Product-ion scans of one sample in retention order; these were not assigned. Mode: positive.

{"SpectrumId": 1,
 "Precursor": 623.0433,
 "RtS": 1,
 "x": [289.9452,291.9386,331.9536,351.9602,393.9707,395.9670,413.9763,415.9715,455.9856,475.9942,477.9893,540.0054,541.0121,558.0165],
 "abundance": [6,4,7,6,16,4,11,13,15,18,38,100,12,38]}

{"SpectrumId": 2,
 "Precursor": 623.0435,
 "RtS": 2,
 "x": [331.9537,351.9617,393.9711,413.9779,415.9729,455.9870,457.9823,475.9937,477.9891,540.0058,541.0109,558.0172],
 "abundance": [7,8,20,13,10,18,5,19,42,100,14,36]}

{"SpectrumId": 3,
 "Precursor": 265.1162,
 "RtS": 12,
 "x": [81.0446,108.9621,113.0291,122.0709,123.0741,126.0368,126.9724,144.0474,162.9939,190.9888,218.9829],
 "abundance": [21,5,7,100,6,6,4,41,7,4,4]}

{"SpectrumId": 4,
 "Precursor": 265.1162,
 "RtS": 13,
 "x": [81.0445,113.0288,122.0710,123.0741,126.0368,144.0476],
 "abundance": [21,7,100,6,5,47]}

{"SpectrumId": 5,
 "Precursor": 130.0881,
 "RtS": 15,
 "x": [82.0651,84.0804,85.0110,85.0838,112.0210,113.0302,123.0780],
 "abundance": [27,100,9,8,21,8,5]}

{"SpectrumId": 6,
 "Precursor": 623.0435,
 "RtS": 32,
 "x": [120.0809,166.0868,289.9422,331.9515,351.9621,393.9703,413.9768,415.9713,455.9855,457.9817,475.9933,477.9900,478.9882,540.0059,541.0080,558.0173],
 "abundance": [5,7,5,11,7,17,12,12,18,6,22,44,6,100,9,33]}

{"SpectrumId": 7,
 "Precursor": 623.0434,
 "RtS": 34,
 "x": [289.9425,331.9515,351.9590,393.9709,413.9778,415.9727,455.9884,457.9817,475.9934,477.9892,540.0058,541.0109,558.0187],
 "abundance": [6,7,5,19,9,8,14,6,16,35,100,10,35]}

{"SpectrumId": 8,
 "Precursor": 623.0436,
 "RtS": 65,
 "x": [291.9379,331.9536,351.9589,353.9572,393.9713,413.9789,415.9729,455.9872,457.9832,475.9942,477.9896,540.0053,541.0117,558.0181,559.0225,602.0214],
 "abundance": [5,11,11,5,15,13,12,18,5,22,37,100,12,31,6,5]}

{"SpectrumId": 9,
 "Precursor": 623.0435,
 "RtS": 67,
 "x": [289.9401,331.9536,333.9489,351.9613,393.9708,413.9783,415.9728,455.9866,475.9920,477.9901,540.0068,541.0102,558.0183],
 "abundance": [5,11,5,10,18,12,11,16,16,36,100,11,34]}

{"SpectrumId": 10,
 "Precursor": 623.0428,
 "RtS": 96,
 "x": [289.9438,331.9563,351.9601,373.9662,393.9712,395.9658,413.9775,415.9733,455.9885,457.9847,475.9928,477.9904,540.0069,541.0089,558.0168,559.0149,602.0212],
 "abundance": [5,11,8,4,20,5,9,11,15,5,21,31,100,9,28,4,4]}

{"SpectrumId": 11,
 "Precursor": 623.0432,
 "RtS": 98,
 "x": [289.9482,331.9566,351.9602,393.9680,413.9771,415.9720,455.9897,457.9843,475.9944,477.9893,478.9888,540.0067,541.0106,558.0161],
 "abundance": [5,9,5,17,13,12,17,6,20,31,6,100,8,27]}

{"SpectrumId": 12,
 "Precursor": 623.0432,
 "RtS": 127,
 "x": [125.9901,289.9434,331.9543,351.9615,393.9692,413.9780,415.9727,455.9879,457.9799,475.9949,477.9901,478.9881,540.0053,541.0092,558.0190],
 "abundance": [4,5,9,8,17,15,13,16,6,21,38,4,100,7,25]}

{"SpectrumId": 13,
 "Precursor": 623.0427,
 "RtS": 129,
 "x": [290.9284,331.9542,351.9564,352.9474,393.9724,413.9763,415.9723,455.9866,457.9818,475.9943,477.9888,478.9853,540.0057,541.0077,558.0132],
 "abundance": [4,8,7,5,17,14,13,13,8,17,34,5,100,6,26]}

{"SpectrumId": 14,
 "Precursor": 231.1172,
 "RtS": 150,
 "x": [70.0666,84.0797,84.9586,103.0543,117.0610,118.0641,128.0503,129.1003,130.0646,142.0643,143.0719,144.0743,154.0656,156.0780,158.0966,159.1043,167.0822,168.0797],
 "abundance": [11,14,6,6,10,15,13,7,38,6,100,9,14,16,52,6,9,8]}

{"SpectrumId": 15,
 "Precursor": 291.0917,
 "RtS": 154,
 "x": [83.0490,84.0784,84.9583,91.0527,95.0489,105.0711,107.0427,109.0408,111.0424,113.0609,115.0527,123.0436,124.0474,128.0667,133.0656,135.0385,137.0246,137.0561,139.0387,140.0385,142.0636,147.0444,148.0558,149.0570,151.0745,153.0529,156.0813,161.0573,162.0640,163.0349,166.1074,168.0909,170.0985,179.0692,189.0542,231.0625],
 "abundance": [10,8,6,12,11,6,6,5,7,6,6,90,7,8,16,6,13,13,100,8,5,8,7,7,10,5,6,10,11,6,5,8,6,25,5,6]}

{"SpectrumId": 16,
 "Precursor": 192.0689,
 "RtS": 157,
 "x": [77.0380,91.0552,101.0367,104.0488,117.0552,118.0637,128.0492,129.0498,132.0441,146.0598,147.0625],
 "abundance": [8,7,4,13,4,8,100,8,27,56,7]}

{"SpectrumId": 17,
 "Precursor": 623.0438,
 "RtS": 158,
 "x": [331.9524,351.9571,353.9579,393.9708,413.9781,415.9722,455.9864,475.9966,477.9892,540.0069,541.0084,558.0164],
 "abundance": [6,5,5,14,10,15,15,20,36,100,10,34]}

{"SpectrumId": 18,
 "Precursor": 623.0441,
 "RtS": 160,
 "x": [331.9547,351.9602,353.9557,393.9693,395.9670,413.9734,415.9741,455.9881,475.9958,477.9890,478.9886,540.0070,541.0087,558.0176],
 "abundance": [7,8,5,22,4,10,13,18,19,34,4,100,13,32]}

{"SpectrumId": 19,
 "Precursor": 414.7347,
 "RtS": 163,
 "x": [70.0652,72.0799,86.0959,102.0547,129.1016,130.0858,141.1040,147.1111,156.1012,181.0955,183.1120,183.1488,201.1227,202.1245,211.1436,228.1055,229.1164,260.1968,289.1105,295.1340,299.0919,307.1189,308.1332,313.1327,325.1294,343.1443,344.1468,357.2492,358.2517,361.1489],
 "abundance": [7,4,18,5,5,6,6,11,11,6,9,26,100,8,10,5,6,4,6,4,4,5,4,8,16,31,12,22,6,13]}

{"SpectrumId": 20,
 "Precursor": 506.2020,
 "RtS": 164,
 "x": [101.0699,119.0717,136.0761,147.1123,159.0767,176.0756,184.0728,187.1047,223.0757,223.1074,225.0930,235.0782,236.0980,240.1031,252.1022,253.1018,254.1143,255.1200,256.0964,269.1266,270.1301,286.1104,287.0844,297.1341,298.1041,315.1328,316.1372,328.1318,369.0504,387.1793,433.1773,434.1812,443.1608,444.1581,461.1809,478.2013],
 "abundance": [5,30,29,6,6,6,6,7,6,5,6,5,6,11,22,10,27,5,8,100,15,6,5,6,22,85,18,6,5,6,18,5,8,5,9,19]}

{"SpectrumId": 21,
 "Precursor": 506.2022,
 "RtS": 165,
 "x": [84.0832,118.0644,119.0500,119.0720,120.0785,121.0659,134.0603,136.0755,137.0770,146.0600,147.0677,160.0769,176.0712,225.0933,237.0953,252.0985,253.1069,254.1195,255.1230,256.1073,269.1294,270.1297,280.1024,286.1124,297.1230,298.1070,315.1339,316.1385,370.1369,387.1719,388.1723,433.1764,434.1779,443.1635,478.1996,480.1984],
 "abundance": [5,5,9,32,6,5,7,49,6,9,9,7,8,6,7,17,13,40,5,5,87,16,6,7,7,25,100,27,5,5,9,20,7,8,13,6]}

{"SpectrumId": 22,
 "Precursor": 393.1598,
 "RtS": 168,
 "x": [58.9560,72.0790,84.0796,86.0958,91.0523,102.0522,108.0411,110.0728,113.0264,117.0359,120.0793,129.0998,136.0762,136.1102,156.0755,158.1353,172.0580,186.0834,197.1346,204.0889,216.0876,217.0940,218.1020,223.0587,225.0654,226.0713,226.1168,240.0890,241.0995,246.0924,257.0838,267.1016,284.0980,300.1108,301.0815,307.2258],
 "abundance": [5,10,9,15,5,6,10,5,5,4,8,5,8,4,4,4,4,5,4,9,100,23,5,5,5,5,5,48,7,4,5,5,5,23,4,4]}

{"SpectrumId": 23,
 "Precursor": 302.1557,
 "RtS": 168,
 "x": [70.0662,107.0474,110.0693,115.0540,116.0703,117.0560,118.0599,120.0796,130.0655,131.0711,132.0802,133.0806,142.0667,144.0804,159.0907,160.0908,170.0574,171.0772,184.0870,186.0418,186.1020,187.1019,211.1199,257.1049],
 "abundance": [8,7,5,7,6,13,4,9,21,7,33,6,9,11,100,5,6,8,10,4,19,4,4,7]}

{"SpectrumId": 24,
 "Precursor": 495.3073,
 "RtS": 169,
 "x": [72.0791,84.0808,100.0751,112.1122,120.0790,129.1411,133.1042,136.0752,155.1173,171.1523,211.0692,212.1779,213.0893,225.0902,253.0886,263.1462,265.0826,271.0951,331.0802,332.0857,350.1379,350.1785,351.1817,366.0700,368.1908,369.2090,421.2086,422.2147,452.2528,453.2626,466.2726,467.2730,478.2707,479.2818,482.1685,493.2318],
 "abundance": [11,18,38,65,16,16,10,15,67,17,13,11,16,42,23,11,10,12,35,32,11,23,20,11,17,10,51,14,53,21,100,35,64,27,11,23]}

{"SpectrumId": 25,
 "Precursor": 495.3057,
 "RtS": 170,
 "x": [70.0646,72.0816,84.0807,100.0755,112.1111,113.1167,119.0512,129.1389,136.0750,155.1184,169.1339,171.1500,172.1495,213.0945,225.0915,229.2039,253.0832,255.1013,271.0981,294.1036,324.1531,331.0818,332.0875,350.1790,367.2059,370.1928,407.2310,421.2132,422.2136,452.2508,453.2590,466.2682,467.2776,478.2712,479.2709,480.2745],
 "abundance": [16,9,53,36,59,8,8,23,13,65,12,17,11,9,49,16,16,11,30,9,16,50,11,15,18,9,9,52,21,54,12,100,20,43,18,8]}

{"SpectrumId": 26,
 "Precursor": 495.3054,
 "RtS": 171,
 "x": [84.0801,86.0950,98.0961,100.0744,112.1138,129.1087,136.0760,155.1172,156.0761,171.1530,186.0476,213.0906,223.1051,224.0992,225.0922,253.0899,272.0934,307.1357,315.0447,324.1602,325.1572,331.0819,350.1790,367.2055,368.1819,369.1888,407.2151,421.2135,422.2140,423.2168,452.2656,466.2682,467.2738,478.2699,479.2700,480.2684],
 "abundance": [14,17,11,26,32,11,15,57,12,26,16,18,13,13,42,23,16,13,12,27,14,88,34,11,16,17,11,59,22,17,23,100,22,66,26,11]}

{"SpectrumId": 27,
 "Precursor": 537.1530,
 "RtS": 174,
 "x": [187.0070,205.0172,206.0199,223.0275,224.0306,241.0382,242.0439,259.0486,371.0796,372.0818,389.0901,390.0921],
 "abundance": [5,67,9,93,12,100,12,15,43,12,26,8]}

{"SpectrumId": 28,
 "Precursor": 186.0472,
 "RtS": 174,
 "x": [56.9654,77.0381,91.0543,93.0697,95.0491,103.0541,105.0434,107.0489,108.0516,121.0644,132.9984,146.0617,149.0565,156.9891,163.0069,169.0175,175.0060,177.0218],
 "abundance": [9,9,17,26,13,25,6,81,6,100,6,5,7,11,6,8,6,10]}

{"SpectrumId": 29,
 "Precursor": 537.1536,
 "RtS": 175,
 "x": [187.0055,205.0174,206.0203,223.0276,224.0312,241.0384,242.0411,243.0379,259.0474,263.1537,371.0782,372.0855,389.0922,390.0904],
 "abundance": [14,65,9,100,5,88,8,4,17,4,47,10,26,9]}

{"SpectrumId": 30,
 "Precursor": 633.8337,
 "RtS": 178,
 "x": [70.0632,86.0955,129.1021,130.0895,159.0784,185.1280,187.0719,187.1082,188.1082,257.0908,272.1599,288.1594,300.1544,331.0999,448.4452,489.6554,530.8824,600.1042,618.1694,622.0024,631.1699,631.3389],
 "abundance": [8,10,5,6,5,6,12,100,6,6,6,10,13,7,5,5,5,5,6,6,6,5]}

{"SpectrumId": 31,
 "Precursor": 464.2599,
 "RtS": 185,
 "x": [86.0966,120.0829,129.1059,136.0753,139.0401,156.1018,158.1051,159.0758,170.0589,175.0900,179.1178,195.1134,201.1285,210.1155,215.1432,217.0882,222.1247,237.1284,267.1420,282.0759,285.0926,315.1725,331.0820,336.6505,364.1878,461.2355,462.2470],
 "abundance": [100,27,32,31,46,32,34,28,29,26,36,34,28,28,32,27,31,33,26,35,33,32,38,31,92,53,38]}

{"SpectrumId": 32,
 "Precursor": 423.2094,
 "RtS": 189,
 "x": [72.0810,86.0656,86.0959,110.0715,120.0790,128.0700,136.0741,176.1055,181.0506,231.0876,257.1007,263.0343,263.0741,304.0831,405.1892,412.6659,421.1719],
 "abundance": [32,32,82,39,79,40,38,32,38,32,33,34,34,32,100,34,39]}

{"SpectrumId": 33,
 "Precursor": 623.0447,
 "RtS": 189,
 "x": [125.9903,204.9768,289.9420,290.9271,291.9363,329.9553,331.9551,333.9479,351.9576,353.9544,393.9698,395.9657,413.9781,415.9736,455.9873,457.9875,475.9920,477.9908,478.9891,540.0047,541.0098,558.0190],
 "abundance": [5,4,7,5,4,4,13,5,10,5,24,7,17,13,22,5,23,38,5,100,12,36]}

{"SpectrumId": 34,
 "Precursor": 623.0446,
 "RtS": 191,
 "x": [269.9382,289.9431,331.9528,351.9586,353.9606,393.9695,413.9775,415.9740,455.9860,457.9846,475.9948,477.9882,540.0067,541.0091,558.0172,559.0223],
 "abundance": [6,6,10,7,5,24,13,9,21,5,22,47,100,12,29,8]}

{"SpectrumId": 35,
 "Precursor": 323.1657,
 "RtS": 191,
 "x": [84.0804,96.0803,110.0704,122.0623,124.0766,136.0753,137.0789,138.0910,164.0703,165.0748,167.1191,182.0820,192.0288,213.1454,245.1286],
 "abundance": [5,13,6,5,34,100,10,7,92,10,6,8,5,4,8]}

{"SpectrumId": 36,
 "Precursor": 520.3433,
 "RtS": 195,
 "x": [86.0965,89.0554,120.0775,125.0934,129.1036,130.0833,133.0863,135.1009,136.0733,173.1272,183.1129,187.1071,201.1221,229.1192,230.1163,261.1256,287.0547,295.1625,317.0534,325.1076,330.1613,346.4252,351.1493,368.1397,373.0837,377.0882,378.1487,477.1588,479.1558],
 "abundance": [37,28,46,28,100,32,52,35,53,43,34,78,65,38,34,32,30,30,32,30,31,31,28,32,30,29,45,27,30]}

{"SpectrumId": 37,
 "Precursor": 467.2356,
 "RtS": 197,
 "x": [86.0968,110.0682,129.1006,136.0755,149.0768,187.0697,231.1033,243.0890,314.1568,345.1350,351.9914,370.0850,378.0234,378.1488,449.2115,467.2295],
 "abundance": [11,14,5,6,7,9,9,17,8,8,6,6,5,17,10,100]}

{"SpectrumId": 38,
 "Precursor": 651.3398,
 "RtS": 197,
 "x": [70.0689,86.0964,155.0950,173.1270,199.1823,226.1098,229.1585,235.1060,288.0925,289.0749,305.1215,347.1135,353.1266,355.0724,370.6732,395.2967,466.2063,470.2535,488.2637,489.2693,516.1487,582.9949,606.3010,648.2219,649.2264],
 "abundance": [18,21,18,18,18,19,24,18,35,21,18,17,34,19,16,18,18,47,100,33,18,20,17,18,19]}

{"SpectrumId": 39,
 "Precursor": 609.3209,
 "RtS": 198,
 "x": [72.0815,79.9953,84.0822,88.0421,110.0714,173.1288,200.0984,213.1207,235.1381,251.1578,292.0912,329.0727,451.6777,488.9542,607.3305],
 "abundance": [53,44,65,53,81,44,44,49,43,43,100,47,56,47,50]}

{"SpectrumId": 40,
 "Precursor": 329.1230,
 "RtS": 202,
 "x": [68.0491,72.0796,73.0094,79.0533,84.0818,100.0216,110.0600,115.0201,122.0595,124.0763,125.0470,126.0540,138.0526,139.0642,140.0702,141.0776,150.0555,151.0619,156.0483,158.0620,166.0339,171.0661,184.0416,185.0441,186.0377,219.1105,255.1136,326.1686,329.1205],
 "abundance": [5,5,5,7,6,9,9,17,5,9,10,12,12,5,14,4,5,12,14,8,9,4,100,12,4,4,6,4,6]}

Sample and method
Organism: Homo sapiens
Instrument: maXis
Study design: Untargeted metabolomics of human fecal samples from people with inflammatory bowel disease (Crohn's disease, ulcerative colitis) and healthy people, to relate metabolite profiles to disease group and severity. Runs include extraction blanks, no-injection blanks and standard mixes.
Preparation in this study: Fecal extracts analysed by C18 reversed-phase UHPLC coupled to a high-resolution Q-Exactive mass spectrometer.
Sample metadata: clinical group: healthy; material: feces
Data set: IBD Severity Part 2 Human Samples
Tags: Human, IBD, Fecal, Serum
Repository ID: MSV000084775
